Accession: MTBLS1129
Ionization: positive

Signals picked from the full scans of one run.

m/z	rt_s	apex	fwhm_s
465.572	168	7.1e3	2
458.247	168	6.7e3	2
403.252	168	6.3e3	5
483.760	168	6.0e3	1
436.256	168	5.8e3	3
799.926	168	5.6e3	2
609.629	168	5.6e3	2
944.538	168	5.5e3	2
218.151	168	4.5e3	2
593.044	168	4.5e3	1
366.824	168	1.2e4	2
533.785	168	9.6e3	3
549.733	168	9.2e3	2
325.189	168	8.4e3	2
503.293	168	7.7e3	3
405.988	168	7.1e3	2
658.684	168	6.8e3	2
540.976	168	5.9e3	2
669.346	168	5.6e3	2
609.954	168	5.0e3	2
406.921	168	4.6e3	1
541.742	168	4.5e3	1
810.955	168	4.4e3	2
428.686	168	4.2e3	3
619.978	169	1.2e4	2
243.133	169	9.0e3	2
405.737	169	8.3e3	2
409.708	169	8.0e3	2
730.277	169	6.0e3	2
507.818	169	5.8e3	2
597.830	169	4.4e3	2
586.050	169	4.3e3	2
461.256	169	2.0e4	3
576.561	169	2.0e4	3
461.450	169	1.7e4	3
576.306	169	1.5e4	3
522.288	169	1.5e4	2
461.651	169	1.4e4	2
547.954	169	1.0e4	2
542.805	169	9.5e3	2
692.835	169	9.1e3	1
423.749	169	9.0e3	1
371.159	169	8.5e3	2
548.282	169	8.5e3	2
542.556	169	7.3e3	2
703.823	169	7.0e3	2
669.542	169	6.3e3	3
460.274	169	6.0e3	2
487.195	169	5.7e3	2
768.082	169	5.7e3	2
199.187	169	4.9e3	74
723.397	169	4.6e3	2
231.907	169	4.4e3	3
176.553	169	4.1e3	14
502.239	169	7.9e3	2
421.167	169	6.8e3	2
577.066	169	6.4e3	2
502.567	169	6.1e3	2
431.249	169	4.6e3	5
701.780	169	4.6e3	2
574.338	169	4.2e3	4
389.726	170	1.2e4	2
521.242	170	8.0e3	3
561.330	170	6.6e3	3
716.452	170	6.4e3	1
586.809	170	5.6e3	2
803.374	170	5.5e3	2
167.548	170	4.5e3	83
147.034	170	4.3e3	22
376.209	170	2.4e4	2
682.361	170	2.1e4	2
511.597	170	2.1e4	2
383.947	170	1.4e4	2
384.196	170	1.0e4	2
653.849	170	9.6e3	2
459.276	170	9.1e3	2
469.245	170	8.9e3	3
383.277	170	8.8e3	2
492.941	170	8.1e3	2
428.909	170	7.9e3	2
645.860	170	7.2e3	2
656.851	170	6.4e3	2
587.060	170	6.3e3	2
429.251	170	6.1e3	3
673.353	170	5.7e3	2
437.234	170	5.2e3	2
596.816	170	4.9e3	2
427.248	170	4.9e3	2
524.243	170	4.5e3	2
690.358	170	4.4e3	4
481.260	170	2.5e4	2
640.740	170	1.4e4	2
634.876	170	1.1e4	2
489.765	170	1.0e4	2
646.843	170	9.3e3	2
563.093	170	8.8e3	3
563.295	170	7.2e3	3
758.894	170	6.8e3	2
767.381	170	6.4e3	2
642.851	170	5.9e3	2
